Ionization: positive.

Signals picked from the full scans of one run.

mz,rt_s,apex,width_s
867.067,231,2.0e3,2
393.221,232,5.3e3,3
317.210,232,3.5e3,3
754.528,232,2.7e3,4
335.222,232,2.5e3,3
409.189,232,2.4e3,3
353.231,232,8.1e3,3
271.913,232,2.2e3,7
241.995,232,2.1e3,3
282.903,233,3.5e3,3
249.918,233,2.4e3,4
478.327,234,3.1e3,26
274.965,234,2.6e3,15
219.896,234,3.5e3,22
400.271,234,2.5e3,29
768.562,235,2.2e3,3
762.604,235,2.2e3,6
241.999,235,1.9e3,2
282.907,235,3.5e3,5
703.575,235,2.1e3,10
215.924,235,1.9e3,2
734.568,236,3.2e3,23
759.571,236,6.3e3,23
310.199,236,2.3e3,2
784.581,236,6.4e3,20
787.602,237,4.5e3,22
780.549,237,9.5e3,8
810.597,237,4.3e3,18
750.539,237,2.4e3,8
245.914,237,2.3e3,8
832.581,237,2.2e3,13
785.587,237,2.9e3,18
756.540,237,2.2e3,10
808.582,238,7.6e3,8
288.218,238,6.3e3,2
238.178,238,2.1e3,2
754.537,238,2.1e3,8
399.769,238,5.2e3,29
806.562,238,3.8e3,6
841.396,238,2.3e3,3
768.551,239,2.4e3,2
786.599,239,1.0e4,22
236.999,239,2.9e3,12
757.153,239,2.4e3,3
788.620,239,2.4e3,6
688.596,239,2.0e3,2
811.601,239,2.1e3,4
279.092,240,7.6e3,118
318.880,241,9.5e3,2
280.100,241,8.6e3,3
412.777,241,3.0e3,28
716.451,242,1.9e3,1
282.907,242,3.5e3,10
577.557,242,2.3e3,2
716.190,242,2.1e3,2
705.191,242,2.1e3,1
567.761,242,2.0e3,2
577.358,242,2.0e3,2
585.376,242,2.7e3,2
948.923,242,2.5e3,2
576.568,242,2.5e3,2
576.770,242,2.1e3,2
727.204,243,2.8e3,2
738.390,243,2.6e3,3
586.362,243,2.4e3,2
586.163,243,2.2e3,2
585.575,243,2.2e3,2
726.956,243,2.2e3,2
585.173,243,1.9e3,2
594.176,243,3.2e3,2
595.169,243,2.9e3,3
594.968,243,2.6e3,2
595.370,243,2.1e3,2
739.703,243,2.0e3,1
278.027,243,2.0e3,33
594.378,243,2.9e3,2
738.215,243,2.8e3,2
603.769,243,2.2e3,2
593.976,243,2.2e3,2
298.040,243,2.1e3,3
602.985,243,4.4e3,2
611.987,243,4.0e3,2
749.218,243,3.4e3,2
603.974,243,3.2e3,2
604.175,243,2.7e3,2
748.968,243,2.7e3,1
603.385,243,2.0e3,2
992.946,243,2.0e3,3
813.687,243,1.9e3,13
611.787,244,5.2e3,2
169.048,244,4.2e3,4
612.778,244,3.8e3,2
760.228,244,3.5e3,2
612.580,244,3.4e3,2
603.184,244,3.2e3,3
612.977,244,3.2e3,2
611.588,244,2.9e3,2
612.188,244,2.7e3,2
759.973,244,2.0e3,2
613.179,244,2.0e3,1
620.593,244,5.7e3,2
621.583,244,5.0e3,2
620.794,244,4.1e3,3
620.395,244,3.6e3,2
771.230,244,2.9e3,2
236.999,244,2.9e3,26
621.989,244,2.5e3,2
772.467,244,2.2e3,2
177.952,244,2.1e3,4
770.979,244,2.1e3,2
621.786,244,3.7e3,2
629.401,245,5.3e3,2
629.600,245,5.0e3,2
630.390,245,4.2e3,2
630.591,245,3.9e3,2
629.198,245,3.8e3,2
629.797,245,2.6e3,2
781.985,245,2.3e3,2
794.485,245,2.2e3,3
630.789,245,2.1e3,2
638.404,245,4.5e3,2
639.194,245,4.5e3,2
648.203,245,3.7e3,2
782.239,245,3.4e3,3
638.605,245,3.3e3,2
639.395,245,3.2e3,2
638.001,245,3.1e3,2
630.191,245,3.0e3,3
638.995,245,2.8e3,1
794.731,245,2.3e3,3
783.727,245,2.0e3,2
638.206,245,6.0e3,2
647.210,245,4.8e3,2
648.000,245,4.1e3,2
647.801,245,3.4e3,2
804.251,245,3.2e3,2
805.489,245,3.2e3,2
647.410,245,3.2e3,2
543.005,245,2.7e3,2
805.741,245,2.6e3,2
648.399,245,2.3e3,2
647.008,246,5.4e3,2
655.815,246,5.2e3,2
656.016,246,4.9e3,2
804.507,246,4.0e3,3
657.006,246,3.9e3,2
646.810,246,3.2e3,2
656.215,246,2.8e3,2
550.346,246,2.6e3,2
816.492,246,2.0e3,2
656.808,246,4.2e3,2
815.256,246,3.1e3,2
655.617,246,3.1e3,2
427.266,246,2.8e3,3
665.020,246,2.7e3,2
549.517,246,2.4e3,2
804.005,246,2.1e3,2
664.618,246,6.3e3,2
664.819,246,5.4e3,2
673.623,246,5.2e3,2
673.424,246,5.2e3,2
916.039,246,5.0e3,3
665.612,246,4.8e3,3
565.021,246,3.8e3,2
665.810,246,3.5e3,2
664.418,246,3.4e3,2
557.682,246,3.3e3,2
826.267,246,2.8e3,2
826.515,246,2.6e3,2
549.686,246,2.5e3,2
827.752,246,2.4e3,2
666.012,246,2.4e3,1
556.856,246,2.3e3,2
556.687,246,2.0e3,1
557.515,246,2.0e3,2
682.229,247,4.6e3,2
674.416,247,4.1e3,2
673.824,247,3.5e3,2
674.617,247,3.3e3,2
837.272,247,3.3e3,2
564.192,247,3.2e3,3
837.524,247,3.1e3,2
665.410,247,3.0e3,2
674.218,247,2.7e3,2
572.188,247,2.7e3,2
673.223,247,2.7e3,2
298.044,247,2.2e3,2
682.430,247,4.7e3,2
571.532,247,4.1e3,2
572.355,247,3.9e3,1
683.220,247,3.6e3,2
683.423,247,3.2e3,2
564.849,247,3.0e3,2
573.184,247,2.9e3,1
682.030,247,2.4e3,2
683.619,247,2.3e3,2
683.023,247,2.3e3,2
859.790,247,2.3e3,2
783.572,247,2.2e3,6
691.035,247,4.7e3,2
579.695,247,4.3e3,2
579.037,247,4.1e3,2
691.235,247,3.9e3,2
571.698,247,3.9e3,2
692.024,247,3.5e3,2
692.227,247,3.3e3,2
682.630,247,3.1e3,2
848.278,247,3.1e3,2
690.837,247,3.0e3,2
768.553,247,2.6e3,19
849.519,247,2.6e3,2
691.436,247,2.4e3,1
580.521,247,2.4e3,1
571.365,247,2.2e3,2
859.030,247,2.0e3,2
788.621,247,2.0e3,7
587.199,248,4.4e3,2
296.118,248,4.1e3,3
700.043,248,4.0e3,2
586.207,248,3.7e3,2
859.536,248,3.5e3,2
578.866,248,3.2e3,2
701.032,248,3.0e3,2
788.610,248,2.6e3,5
870.538,248,2.6e3,2
586.042,248,2.5e3,2
587.860,248,2.5e3,2
691.827,248,2.4e3,2
593.878,248,2.2e3,2
780.556,248,2.2e3,3
588.028,248,2.0e3,2
700.633,248,2.0e3,2
299.111,248,8.1e3,3
593.547,248,4.3e3,2
708.641,248,4.2e3,2
708.847,248,4.0e3,2
594.371,248,3.9e3,2
593.711,248,3.8e3,2
717.654,248,3.7e3,2
700.829,248,3.6e3,2
870.293,248,3.5e3,2
709.833,248,3.0e3,2
595.198,248,2.6e3,2
601.708,248,3.8e3,3
717.448,248,3.4e3,2
594.201,248,3.3e3,2
600.879,248,3.0e3,3
709.047,248,2.9e3,2
601.540,248,2.8e3,2
881.301,248,2.5e3,2
892.554,248,2.4e3,3
600.713,248,2.3e3,2
718.247,248,2.1e3,2
603.531,248,1.9e3,6
595.362,248,1.9e3,2
717.251,248,1.9e3,2
608.221,248,3.9e3,3
608.387,248,3.8e3,3
609.211,248,3.7e3,2
726.257,248,2.9e3,2
727.247,248,2.6e3,2
717.850,248,2.3e3,1
605.554,248,2.2e3,2
602.537,248,2.1e3,2
608.056,248,2.1e3,2
914.317,248,2.0e3,2
609.045,249,4.0e3,2
615.559,249,3.9e3,2
615.725,249,3.6e3,2
616.384,249,3.6e3,2
735.262,249,2.4e3,2
736.051,249,2.3e3,2
903.817,249,2.3e3,2
272.936,249,8.3e3,2
623.063,249,3.4e3,2
623.886,249,3.1e3,2
622.895,249,3.1e3,2
988.943,249,2.4e3,2
617.210,249,2.3e3,1
744.062,249,2.1e3,1
936.335,249,1.9e3,2
623.719,249,3.4e3,2
631.059,249,2.7e3,2
631.224,249,2.7e3,2
630.400,249,2.7e3,2
780.547,249,2.7e3,4
630.232,249,2.6e3,2
936.575,249,2.4e3,1
743.862,249,2.1e3,2
752.670,249,2.0e3,2
637.737,250,2.7e3,2
637.573,250,2.5e3,2
933.831,250,2.2e3,3
638.398,250,2.1e3,3
638.563,250,2.0e3,1
375.234,250,3.2e3,2
771.074,250,2.3e3,2
645.076,250,2.2e3,2
645.737,250,2.0e3,2
947.581,250,2.0e3,2
239.966,251,9.3e3,19
213.145,252,3.8e3,3
761.590,252,3.0e3,22
219.896,252,3.7e3,13
471.183,253,1.1e4,2
752.559,253,2.4e3,23
261.110,253,6.6e3,3
357.136,253,3.8e3,4
788.608,253,2.0e3,2
226.178,254,3.2e3,2
266.174,254,2.5e3,3
282.907,254,3.8e3,6
274.965,255,2.7e3,10
307.178,255,7.3e3,3
781.557,255,2.0e3,3
314.135,255,5.6e3,3
147.041,255,2.7e3,3
245.914,255,2.2e3,9
782.565,255,2.0e3,12
282.903,256,3.5e3,2
219.899,256,4.0e3,3
356.077,256,2.7e3,3
808.572,256,2.0e3,3
479.141,256,1.1e4,2
290.074,256,7.3e3,3
836.464,256,1.9e3,3
292.073,257,3.0e3,3
929.131,257,2.0e3,3
218.974,257,1.9e3,15
202.216,258,6.2e3,3
177.952,258,2.5e3,45
245.914,259,2.3e3,2
163.075,259,3.3e3,3
245.138,259,4.3e3,3
249.918,261,2.4e3,4
262.236,261,6.5e3,2
126.989,262,3.7e3,148
232.207,263,2.0e3,2
257.975,263,5.2e3,22
204.889,263,2.1e3,161
163.075,264,4.0e3,3
82.014,264,3.9e3,235
244.229,264,3.1e3,2
323.082,264,2.9e3,3
603.535,264,2.1e3,12
118.064,264,8.8e3,45
245.138,264,8.4e3,3
226.215,264,2.9e3,3
808.581,264,2.1e3,5
218.974,264,2.2e3,8
56.966,265,2.4e3,145
216.098,265,3.0e3,2
181.086,265,4.5e3,3
257.979,266,4.9e3,9
210.186,266,3.6e3,3
274.965,266,2.5e3,33
239.969,267,9.3e3,2
330.197,267,2.7e3,2
229.142,267,1.9e3,3
257.975,267,5.2e3,3
126.989,267,3.7e3,5
187.055,267,3.0e3,35
257.131,267,2.1e3,3
271.920,267,2.0e3,4
141.000,268,6.1e3,30
249.915,268,2.3e3,2
256.954,268,3.4e3,50
215.921,269,2.3e3,3
216.089,270,1.9e3,3
282.907,270,3.8e3,26
192.138,270,3.1e3,4
194.154,271,9.2e3,239
280.099,271,6.9e3,1
151.035,271,5.9e3,129
200.938,271,2.1e3,4
361.868,271,1.9e3,20
90.526,271,4.4e3,140
247.894,271,2.2e3,2
225.914,272,2.0e3,4
986.503,272,2.4e3,5
181.121,272,3.0e3,3
353.147,272,2.7e3,3
266.094,272,2.2e3,3
249.915,272,2.2e3,3
986.128,272,2.2e3,4
247.891,272,2.1e3,2
229.142,273,2.0e3,4
557.219,273,4.2e3,2
761.585,273,2.7e3,9
979.946,274,1.9e3,4
249.918,275,2.5e3,3
241.995,275,1.9e3,3
229.942,275,1.9e3,15
257.975,276,4.9e3,7
265.190,276,4.1e3,3
229.139,276,2.0e3,6
287.173,276,1.0e4,3
247.894,276,2.3e3,4
232.927,277,9.0e3,262
367.135,277,9.2e3,3
